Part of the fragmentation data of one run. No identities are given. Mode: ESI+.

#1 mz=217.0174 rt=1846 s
81.1079: 5; 82.9600: 5; 111.0683: 7; 129.0594: 22; 130.9855: 19; 133.1697: 7; 147.1097: 8; 151.1366: 14; 155.0211: 56; 157.0687: 100; 158.1446: 13; 160.0157: 4; 161.0867: 13; 173.0886: 79; 175.0487: 6; 189.0437: 21; 199.1020: 74; 200.0406: 6

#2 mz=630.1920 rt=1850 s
223.1483: 36; 224.0988: 16; 225.0893: 20; 355.0787: 35; 357.0814: 38; 371.1515: 56; 372.1401: 35; 373.1267: 100; 445.4432: 18; 447.2712: 47; 525.4670: 14; 545.3116: 23; 569.8234: 15; 573.1297: 14; 595.2252: 76; 611.5989: 35; 612.6279: 42; 613.6077: 23

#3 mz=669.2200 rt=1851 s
266.9334: 21; 295.2735: 31; 311.2911: 39; 371.3640: 22; 481.1616: 25; 530.5466: 26; 571.8043: 20; 581.4528: 22; 584.1783: 44; 595.3472: 39; 609.1041: 83; 611.1207: 51; 629.0989: 43; 634.6179: 25; 639.1863: 22; 650.7432: 46; 651.5690: 43; 652.4645: 100

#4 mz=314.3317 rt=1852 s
102.0847: 46; 111.1242: 42; 115.1429: 42; 161.0388: 28; 180.2004: 17; 187.1465: 46; 206.1910: 17; 216.1652: 24; 228.0882: 24; 254.2461: 37; 258.1662: 31; 269.2582: 44; 277.2332: 32; 278.2965: 48; 279.2650: 66; 280.1148: 21; 297.2689: 100; 300.3277: 26

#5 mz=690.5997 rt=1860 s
149.0675: 24; 184.0258: 79; 381.2915: 18; 386.2994: 26; 399.4182: 25; 403.4088: 19; 424.8835: 28; 572.2342: 28; 606.1465: 38; 608.6174: 25; 616.3459: 24; 627.3076: 29; 634.3044: 32; 647.6400: 23; 662.6373: 29; 672.5347: 60; 673.6310: 100; 690.5994: 83

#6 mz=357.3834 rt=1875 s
96.0310: 43; 115.0392: 100; 128.9542: 65; 153.1649: 43; 254.2444: 48; 268.2154: 60; 268.9978: 67; 279.9160: 51; 287.0070: 85; 327.9803: 52

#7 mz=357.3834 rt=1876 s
114.8386: 21; 125.1609: 7; 132.8283: 7; 141.0799: 10; 151.1166: 10; 163.0093: 7; 189.2006: 16; 217.1613: 6; 231.2156: 17; 243.2071: 8; 268.1268: 19; 269.1230: 13; 299.0505: 10; 311.2923: 9; 323.3365: 8; 339.4088: 100; 340.2995: 45; 343.2691: 9

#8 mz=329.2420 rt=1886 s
174.9636: 11; 177.1026: 10; 181.0772: 7; 197.0826: 9; 208.9738: 8; 227.0928: 10; 250.9944: 52; 252.9994: 78; 255.2107: 21; 269.1552: 30; 271.2195: 6; 273.0891: 11; 286.9256: 8; 293.3104: 6; 298.3657: 7; 299.3688: 12; 311.2925: 100; 312.3132: 22

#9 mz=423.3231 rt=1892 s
111.0688: 10; 125.0541: 6; 153.0714: 6; 211.0796: 6; 239.2948: 6; 241.2056: 10; 253.1554: 6; 255.2676: 6; 267.2462: 8; 295.3083: 5; 333.3167: 79; 349.4266: 10; 351.3622: 100; 369.3398: 34; 382.3242: 9; 387.3047: 7; 405.3997: 67; 406.4241: 18

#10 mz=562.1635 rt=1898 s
306.0639: 5; 334.3023: 13; 361.2809: 54; 362.3735: 9; 399.2762: 5; 421.4353: 24; 489.4333: 8; 498.5672: 18; 499.4849: 26; 501.5070: 19; 502.4804: 19; 503.9751: 12; 516.4561: 41; 517.3873: 27; 526.5937: 9; 543.4313: 31; 544.4968: 100; 545.4884: 15

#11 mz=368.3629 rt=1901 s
106.0629: 6; 124.1054: 3; 207.1526: 3; 269.0969: 5; 279.2141: 4; 297.2372: 39; 308.2997: 8; 310.2988: 5; 315.3225: 10; 322.2903: 4; 323.2868: 4; 333.4016: 4; 337.3878: 39; 338.4016: 3; 350.3633: 100; 351.3479: 53

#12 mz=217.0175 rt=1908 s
104.9415: 3; 114.1108: 5; 119.1087: 3; 133.0459: 20; 135.0454: 9; 155.0951: 36; 156.0602: 5; 157.1007: 61; 157.9596: 6; 171.1083: 8; 173.0509: 100; 189.1749: 8; 199.2130: 63

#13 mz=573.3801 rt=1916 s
217.1379: 13; 253.1782: 12; 267.1381: 30; 386.3130: 15; 432.4076: 27; 435.7018: 16; 459.1336: 14; 475.5341: 14; 485.4082: 16; 488.4834: 20; 489.3068: 12; 513.3754: 33; 515.4905: 34; 527.5295: 15; 529.4980: 18; 538.3375: 42; 555.4623: 100; 556.5499: 76

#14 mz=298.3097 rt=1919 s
66.9421: 4; 151.1770: 5; 185.1497: 5; 199.2469: 4; 205.0634: 6; 214.2523: 7; 220.0863: 5; 222.2237: 6; 238.1531: 12; 239.2973: 11; 256.2623: 43; 263.1689: 15; 265.9899: 3; 280.2401: 72; 281.1884: 100

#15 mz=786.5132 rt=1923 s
184.0626: 100; 350.6583: 11; 365.2462: 12; 433.4751: 87; 481.1577: 13; 485.3762: 12; 502.4963: 12; 557.9728: 11; 686.6778: 18; 726.8442: 13; 728.0356: 21; 728.8735: 22; 730.6405: 11; 734.8896: 11; 743.4210: 13; 750.4720: 13; 768.7545: 28; 769.7757: 11

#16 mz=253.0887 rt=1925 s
81.0141: 5; 95.1127: 7; 97.0509: 6; 109.0715: 8; 151.0258: 6; 153.1829: 6; 165.1333: 9; 179.1446: 11; 181.2208: 8; 192.9637: 36; 195.0824: 67; 209.1184: 14; 211.0452: 61; 217.2343: 22; 218.0840: 7; 225.1537: 9; 235.2529: 100; 236.1985: 13

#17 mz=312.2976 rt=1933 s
83.0419: 4; 95.0996: 5; 97.0621: 4; 109.0607: 5; 124.0897: 5; 125.0019: 5; 220.1689: 6; 222.2508: 5; 238.2361: 11; 239.1808: 25; 240.1665: 100; 253.2159: 6; 256.2439: 21; 257.2135: 25; 258.1835: 54; 277.2861: 16; 294.1812: 20; 295.2018: 37

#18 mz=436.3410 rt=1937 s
91.8574: 3; 111.9449: 3; 124.9999: 8; 149.0231: 60; 154.1211: 6; 166.0753: 3; 167.0341: 8; 171.1496: 9; 184.0735: 10; 209.9776: 4; 241.2384: 3; 276.7650: 3; 416.9630: 3; 418.3688: 5; 436.3456: 100

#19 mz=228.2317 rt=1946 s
102.1355: 5; 109.0831: 7; 121.0085: 8; 128.0764: 16; 144.1100: 10; 153.0835: 8; 154.0047: 6; 167.0112: 6; 168.0498: 51; 169.0288: 14; 170.1426: 54; 171.1724: 15; 175.1026: 15; 182.0654: 18; 183.1921: 14; 193.2458: 20; 210.1364: 100; 211.1533: 28

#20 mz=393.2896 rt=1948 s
72.0825: 10; 113.0652: 23; 114.0627: 15; 148.9554: 86; 149.9391: 80; 150.9190: 51; 166.9888: 15; 167.9548: 15; 169.0045: 11; 261.2703: 7; 262.1270: 13; 263.0226: 13; 279.2518: 15; 280.1144: 63; 281.0756: 100; 335.3647: 11; 375.3144: 38; 376.3293: 20

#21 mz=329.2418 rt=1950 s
98.9839: 1; 226.8855: 1; 298.3102: 6; 299.3133: 2; 310.3098: 1; 329.2425: 100

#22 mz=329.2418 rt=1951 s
72.0684: 10; 95.1231: 8; 174.9288: 9; 177.0551: 12; 183.1046: 14; 197.1012: 12; 209.1584: 26; 240.2513: 15; 250.9298: 47; 253.0192: 92; 254.2352: 12; 255.0605: 31; 257.2697: 28; 269.2272: 10; 298.3488: 45; 299.3321: 11; 311.3574: 100; 312.2331: 6

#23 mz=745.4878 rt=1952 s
91.1154: 4; 96.9240: 4; 117.0695: 9; 184.0733: 55; 185.0763: 8; 193.1011: 19; 219.1741: 100; 332.2194: 4; 405.3704: 4; 520.9182: 4; 534.9697: 4; 538.5690: 4; 675.0389: 4; 712.9099: 4; 728.8177: 4; 745.4854: 17

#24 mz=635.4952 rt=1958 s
329.2114: 100; 379.2933: 3; 386.1745: 4; 537.7587: 5; 538.4803: 9; 539.4089: 3; 550.1879: 4; 572.3474: 3; 575.5015: 11; 577.5756: 17; 579.3238: 4; 589.7880: 4; 591.4002: 3; 613.3768: 4; 617.5047: 20; 618.5812: 16

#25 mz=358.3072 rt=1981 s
164.9272: 4; 178.0876: 3; 212.1102: 3; 215.0938: 4; 232.2104: 7; 233.2067: 4; 267.2958: 4; 286.1173: 3; 302.3115: 6; 305.2611: 4; 323.3618: 3; 340.3931: 100; 341.3563: 17

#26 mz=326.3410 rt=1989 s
97.0884: 8; 123.0816: 6; 151.0053: 3; 174.9644: 4; 248.2669: 4; 249.2419: 8; 251.0401: 16; 267.2406: 100; 284.2667: 7; 298.3029: 10; 308.2504: 33; 309.3344: 13

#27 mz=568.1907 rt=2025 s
371.1364: 33; 465.4195: 6; 468.3822: 7; 494.4771: 7; 506.3903: 6; 507.5005: 12; 509.4967: 10; 510.4198: 9; 512.3212: 6; 518.4013: 6; 519.1506: 100; 523.0844: 11; 532.5576: 11; 533.5358: 6; 549.5286: 19; 550.4860: 27; 551.5671: 15; 561.1997: 7

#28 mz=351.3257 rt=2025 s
95.0852: 63; 97.1007: 29; 109.1008: 74; 111.1166: 25; 113.0595: 43; 123.1167: 80; 137.1323: 81; 141.0909: 27; 151.1480: 39; 165.1274: 30; 165.1637: 31; 179.1793: 26; 183.1380: 100; 249.2204: 25; 316.3064: 28; 333.3149: 73; 334.3187: 31; 351.3210: 56

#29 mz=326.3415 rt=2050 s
99.0791: 5; 136.1324: 5; 150.1800: 4; 153.0929: 4; 175.0123: 4; 179.2324: 9; 183.2348: 8; 250.9995: 62; 258.2734: 5; 266.2686: 15; 267.2875: 10; 272.3238: 6; 276.3014: 6; 281.1947: 5; 284.3502: 10; 290.7911: 17; 308.2753: 61; 309.3190: 100

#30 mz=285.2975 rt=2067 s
105.0214: 9; 136.0875: 7; 149.0996: 13; 153.1087: 7; 184.8030: 15; 197.2033: 8; 203.1455: 9; 212.1848: 8; 215.2238: 20; 223.0011: 8; 225.2258: 19; 227.1209: 10; 228.8968: 13; 243.2957: 13; 250.2162: 36; 256.2597: 8; 267.2351: 50; 268.2462: 100

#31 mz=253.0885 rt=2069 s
95.0835: 4; 113.0770: 14; 151.0906: 9; 155.1822: 4; 165.0880: 10; 167.1510: 8; 169.0358: 7; 177.0235: 6; 178.1610: 6; 179.0591: 4; 191.2350: 5; 193.0131: 32; 195.0976: 48; 207.1703: 17; 211.1115: 34; 217.1546: 16; 235.2551: 100; 236.2261: 19

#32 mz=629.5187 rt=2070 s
364.3736: 3; 431.4623: 21; 461.3656: 4; 475.3911: 7; 487.4045: 7; 517.4349: 100; 518.4416: 15; 543.4889: 16

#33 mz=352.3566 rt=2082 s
88.0302: 100; 109.0455: 8; 149.0060: 7; 156.0648: 10; 163.1920: 9; 170.0966: 23; 184.0856: 29; 198.1674: 31; 212.1245: 26; 226.2153: 35; 240.2402: 27; 247.2361: 40; 254.2110: 29; 265.2971: 25; 268.2094: 35; 282.3422: 48; 296.2756: 43; 310.2707: 20

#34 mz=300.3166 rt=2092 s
82.9914: 10; 86.0751: 5; 121.9901: 4; 171.0795: 8; 185.2302: 4; 200.0678: 7; 201.0716: 6; 202.2069: 21; 208.9370: 4; 217.8226: 5; 242.2475: 15; 243.1498: 10; 244.1712: 22; 265.1458: 8; 270.3124: 5; 282.2253: 100; 283.2281: 76; 300.3142: 34

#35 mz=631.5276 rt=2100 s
364.3023: 3; 365.2804: 4; 431.3366: 11; 432.3719: 25; 433.3476: 9; 462.3365: 6; 475.4322: 3; 476.4166: 10; 488.4171: 8; 489.4231: 4; 517.4461: 27; 518.4441: 100; 519.4272: 58; 543.5289: 3; 544.4982: 17; 545.4932: 11

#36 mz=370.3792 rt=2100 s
95.0854: 5; 97.1008: 5; 109.1010: 4; 111.1167: 3; 116.9677: 15; 123.1168: 4; 195.0358: 100; 268.9498: 6; 310.9966: 8; 329.0067: 6; 352.3566: 24

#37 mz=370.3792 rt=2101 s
194.9950: 4; 323.3638: 4; 329.0915: 8; 335.3653: 4; 352.4072: 100; 353.3474: 12; 355.0654: 47; 362.3255: 3

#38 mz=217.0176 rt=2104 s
99.1076: 7; 104.0348: 4; 111.0403: 4; 119.1274: 8; 129.0385: 8; 133.0167: 6; 147.1241: 3; 155.1584: 54; 157.1098: 41; 159.1499: 18; 172.2052: 4; 173.0818: 100; 174.9148: 13; 175.9633: 7; 183.1589: 6; 199.1624: 27; 200.1950: 6

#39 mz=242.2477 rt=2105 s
71.1013: 11; 82.9301: 9; 88.9902: 8; 94.9858: 16; 136.1079: 10; 155.1417: 18; 160.1080: 10; 164.1988: 9; 169.1141: 21; 173.0295: 16; 183.0656: 21; 185.8866: 13; 196.1826: 12; 200.1288: 13; 206.2042: 9; 207.1526: 46; 224.2417: 30; 225.1665: 100

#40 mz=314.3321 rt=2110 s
105.0566: 7; 110.1018: 4; 156.9779: 4; 182.0308: 22; 202.1938: 5; 228.9415: 12; 230.1860: 13; 254.1993: 10; 258.0445: 25; 268.2758: 13; 271.2637: 6; 272.1921: 8; 276.3216: 4; 278.3094: 33; 284.7649: 55; 286.3167: 45; 296.2216: 100; 297.2218: 77

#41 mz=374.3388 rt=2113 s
137.0942: 9; 220.2097: 8; 255.2902: 10; 261.0636: 11; 288.9732: 11; 289.9832: 15; 302.1926: 8; 315.2303: 16; 325.2640: 9; 328.9333: 9; 330.0246: 10; 330.9536: 9; 339.2523: 13; 356.2752: 42; 357.2893: 41; 358.1393: 100; 365.1139: 15; 366.3460: 14

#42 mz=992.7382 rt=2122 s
259.2419: 12; 277.1625: 70; 295.2709: 54; 333.2794: 24; 351.3158: 43; 369.3072: 19; 505.4345: 15; 507.4921: 13; 515.4062: 29; 517.4777: 32; 533.4086: 30; 535.4409: 44; 543.3934: 15; 553.5047: 19; 627.5361: 59; 645.5963: 100; 663.6089: 31; 811.7320: 15

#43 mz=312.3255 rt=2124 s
111.0450: 5; 149.1013: 7; 152.9172: 10; 177.0888: 8; 186.2297: 6; 189.9146: 5; 207.0025: 8; 227.0137: 15; 237.2027: 6; 238.2849: 25; 242.2400: 23; 253.2246: 5; 267.1741: 5; 270.2206: 11; 277.3439: 17; 284.2470: 16; 294.3304: 100; 295.1871: 37

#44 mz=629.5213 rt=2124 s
283.2629: 4; 284.2664: 2; 363.2737: 2; 431.3363: 19; 461.3343: 2; 475.3987: 8; 487.3979: 2; 517.3969: 35; 543.4610: 8; 614.4988: 2; 629.5220: 100

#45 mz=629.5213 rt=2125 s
283.3529: 3; 364.3148: 4; 431.4416: 24; 461.4400: 6; 475.4851: 6; 487.4823: 8; 517.4536: 100; 518.4562: 9; 543.5927: 15

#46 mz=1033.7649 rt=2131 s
661.3607: 21; 667.2018: 23; 742.5428: 16; 765.9275: 23; 812.8364: 16; 825.8510: 19; 851.5614: 18; 856.4529: 25; 866.8530: 22; 872.2515: 43; 913.6346: 70; 927.4831: 16; 946.7261: 28; 949.5716: 22; 974.4967: 16; 975.4221: 25; 997.8943: 100; 1015.4120: 21

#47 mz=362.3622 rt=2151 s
149.1729: 6; 187.0387: 6; 203.1836: 5; 218.1418: 5; 221.2012: 8; 243.2079: 5; 247.2970: 5; 266.1998: 17; 271.3325: 8; 275.3108: 9; 280.2887: 7; 302.3602: 11; 304.3075: 10; 313.2772: 9; 319.3368: 9; 334.3087: 8; 344.3866: 34; 345.3801: 100

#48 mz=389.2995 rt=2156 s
136.9178: 12; 147.0293: 7; 156.1328: 6; 165.1119: 6; 177.0869: 9; 214.1638: 9; 221.2176: 8; 277.1044: 9; 278.2919: 12; 279.3316: 23; 291.3524: 6; 304.0970: 13; 329.0623: 19; 353.2291: 44; 354.3612: 42; 371.3663: 100; 372.3843: 38; 380.9010: 13

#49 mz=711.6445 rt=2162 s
184.0610: 14; 407.1311: 16; 409.2781: 20; 435.4670: 13; 443.3133: 11; 516.4879: 12; 568.3349: 32; 571.5541: 28; 587.7629: 19; 613.6903: 33; 614.4147: 12; 626.6571: 30; 627.4609: 12; 652.5919: 24; 653.4533: 100; 664.2869: 17; 666.3317: 15; 693.5500: 22

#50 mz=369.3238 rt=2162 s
109.1226: 2; 164.9287: 2; 177.0974: 2; 206.9758: 8; 209.8774: 2; 235.7601: 2; 295.7650: 2; 327.0756: 6; 332.0789: 2; 351.3437: 12; 369.3232: 100

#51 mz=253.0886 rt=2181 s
108.9262: 41; 116.9677: 36; 138.1261: 14; 139.1114: 16; 150.9556: 20; 168.9838: 100; 183.8524: 10; 193.0029: 25; 195.0350: 12; 195.1003: 15; 196.1691: 50; 212.0952: 10; 216.0131: 13; 236.2007: 16; 250.2046: 11

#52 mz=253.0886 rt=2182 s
83.0014: 6; 121.1013: 4; 123.0809: 9; 137.0647: 5; 139.0944: 8; 150.9839: 6; 177.0284: 6; 179.1743: 4; 183.2028: 4; 193.0307: 40; 195.0885: 43; 196.1965: 8; 207.1812: 15; 211.0490: 35; 217.1914: 10; 234.2808: 4; 235.2619: 100; 236.1450: 18

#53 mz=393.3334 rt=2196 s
95.1318: 3; 109.0868: 3; 111.0567: 4; 123.0804: 4; 149.1824: 3; 167.0448: 3; 239.2847: 5; 253.2165: 4; 277.3134: 5; 281.2923: 7; 309.3281: 9; 333.3334: 11; 337.2822: 6; 357.4146: 14; 375.3828: 100; 376.2760: 17

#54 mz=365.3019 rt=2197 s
136.9915: 10; 165.1372: 15; 179.1344: 9; 183.1078: 12; 193.1904: 10; 197.1576: 12; 207.2212: 11; 211.1408: 14; 225.1803: 17; 239.1086: 18; 253.1998: 15; 267.2264: 18; 281.2291: 24; 291.2599: 9; 295.2551: 17; 319.3261: 23; 329.3205: 16; 347.3628: 100

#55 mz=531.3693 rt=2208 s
205.1125: 11; 211.1049: 15; 385.7999: 17; 401.3611: 13; 415.2974: 12; 417.3097: 13; 457.5448: 15; 471.3387: 32; 473.4001: 16; 475.2866: 36; 478.3749: 12; 486.3133: 17; 487.3250: 38; 488.4248: 48; 496.5744: 39; 508.3580: 16; 513.4482: 80; 514.4572: 100

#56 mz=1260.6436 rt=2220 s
270.2471: 19; 295.2209: 4; 724.3639: 20; 759.5595: 12; 774.9826: 12; 781.1515: 15; 899.6072: 8; 945.9079: 60; 950.4781: 100; 951.1357: 92; 955.6199: 41; 1049.4705: 5; 1147.7032: 23; 1175.7623: 38; 1199.0542: 17; 1200.4657: 35; 1201.1340: 15; 1242.7260: 14

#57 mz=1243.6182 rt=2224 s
566.2996: 4; 621.3511: 47; 622.3083: 100; 623.3094: 73; 1202.7192: 5

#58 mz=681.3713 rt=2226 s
184.1253: 4; 359.2537: 3; 380.2239: 3; 500.6512: 6; 502.6057: 4; 520.4243: 4; 561.5074: 5; 564.5110: 3; 583.5321: 5; 619.4683: 5; 621.3837: 100; 622.4877: 50; 663.5022: 10

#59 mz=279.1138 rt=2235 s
149.0066: 6; 159.0565: 6; 187.1436: 13; 193.0255: 9; 204.9700: 35; 213.1212: 3; 215.0612: 57; 221.1154: 4; 223.0106: 100; 225.0660: 4; 261.2065: 11; 262.2348: 8

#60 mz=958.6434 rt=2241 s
213.1660: 3; 215.1431: 7; 223.0519: 18; 271.2054: 16; 279.1140: 24; 335.1773: 17; 433.1516: 12; 453.1221: 25; 509.1847: 100; 565.2474: 20; 621.3093: 93

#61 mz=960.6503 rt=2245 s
566.3638: 3; 621.3850: 41; 622.3824: 100; 623.3708: 88

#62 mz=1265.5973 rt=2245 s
643.3524: 54; 644.3036: 100; 645.2899: 57

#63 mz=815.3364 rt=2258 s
95.9350: 5; 116.9677: 18; 182.1694: 6; 184.0732: 100; 195.0358: 46; 200.8455: 6; 207.1272: 5; 236.0625: 5; 312.8145: 5; 371.3585: 6; 391.2912: 6; 402.3120: 6; 412.1770: 5; 495.0257: 5; 503.7693: 6; 557.3352: 6; 658.3076: 7

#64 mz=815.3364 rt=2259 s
184.1037: 8; 194.9094: 100; 505.2821: 4; 630.7335: 10; 643.3104: 4; 661.5306: 3; 796.7689: 6; 797.6367: 10

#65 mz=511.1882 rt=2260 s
223.0518: 32; 224.0551: 28; 225.0572: 10; 241.0620: 3; 242.0653: 3; 279.1143: 8; 280.1176: 10; 281.1206: 5; 297.1245: 2; 298.1285: 4; 299.1288: 2; 397.0616: 2; 398.0631: 5; 399.0663: 3; 453.1221: 7; 454.1253: 38; 455.1284: 38; 511.1904: 100

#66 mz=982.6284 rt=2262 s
404.0913: 17; 579.0717: 70; 579.9367: 38; 621.2139: 31; 643.3069: 35; 644.4327: 34; 645.4767: 100; 745.6092: 18; 789.5322: 21; 839.4579: 35; 862.8195: 38; 863.5875: 33; 870.7053: 35; 896.8350: 21; 898.1600: 29; 918.4961: 28; 932.3735: 39; 964.9147: 70

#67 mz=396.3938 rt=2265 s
141.0698: 3; 143.0854: 4; 159.0804: 12; 175.0155: 6; 195.0568: 3; 205.0414: 6; 223.0520: 100; 239.0470: 4; 241.0624: 26

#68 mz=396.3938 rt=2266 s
97.0536: 5; 110.9444: 5; 123.9938: 6; 159.0736: 5; 179.1754: 6; 222.9810: 100; 241.0671: 18; 249.2427: 12; 255.1431: 5; 284.3387: 14; 306.3262: 14; 325.1450: 8; 338.2546: 7; 350.3534: 5; 360.2770: 9; 368.4371: 15; 378.3324: 72; 379.3174: 40

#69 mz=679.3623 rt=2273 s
184.0591: 55; 185.1238: 17; 223.1785: 19; 377.2802: 22; 433.2644: 20; 458.1156: 27; 495.6047: 32; 536.0668: 22; 539.0990: 29; 545.7348: 19; 567.5148: 26; 594.0535: 39; 595.2793: 21; 623.6409: 64; 634.5451: 19; 635.3146: 30; 661.6312: 100; 662.5675: 70

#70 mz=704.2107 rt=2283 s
184.0905: 100; 355.1350: 15; 357.2327: 18; 371.2332: 31; 372.1869: 16; 373.1537: 42; 429.1992: 34; 430.2150: 28; 431.2379: 83; 445.3901: 25; 446.3899: 22; 447.2722: 44; 645.7276: 15; 648.3622: 12; 653.1515: 11; 669.3212: 55; 685.6411: 10; 686.7109: 27

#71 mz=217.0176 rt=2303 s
147.0682: 5; 155.1667: 23; 157.0503: 52; 173.0616: 29; 175.9467: 3; 199.1172: 100; 200.0223: 12

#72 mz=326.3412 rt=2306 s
109.1371: 8; 134.9579: 13; 153.1982: 10; 183.0187: 9; 195.0781: 7; 197.2481: 8; 240.9278: 12; 251.0581: 100; 266.2368: 25; 267.2155: 13; 268.2539: 34; 284.3559: 21; 290.3043: 40; 291.2845: 13; 298.3493: 8; 307.2665: 10; 308.2782: 87; 309.1353: 87

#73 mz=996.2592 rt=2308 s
339.9983: 12; 622.2850: 100; 640.3750: 35; 904.7581: 3; 911.2382: 5; 979.4412: 3

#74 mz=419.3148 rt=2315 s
71.0538: 9; 85.0316: 24; 113.0320: 4; 127.0196: 74; 141.1362: 5; 148.9591: 9; 261.1177: 7; 274.0502: 5; 275.0998: 100; 289.0667: 7; 293.1572: 39

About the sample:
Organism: Homo sapiens
Instrument: LTQ Orbitrap Velos
Study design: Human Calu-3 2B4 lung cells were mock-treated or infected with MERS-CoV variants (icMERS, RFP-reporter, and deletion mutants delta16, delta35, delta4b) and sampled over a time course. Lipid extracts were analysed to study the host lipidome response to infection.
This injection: material: Calu-3 2B4 cells; time: 3 hours; method: lipidomics, positive mode; treatment: mock infection
Dataset: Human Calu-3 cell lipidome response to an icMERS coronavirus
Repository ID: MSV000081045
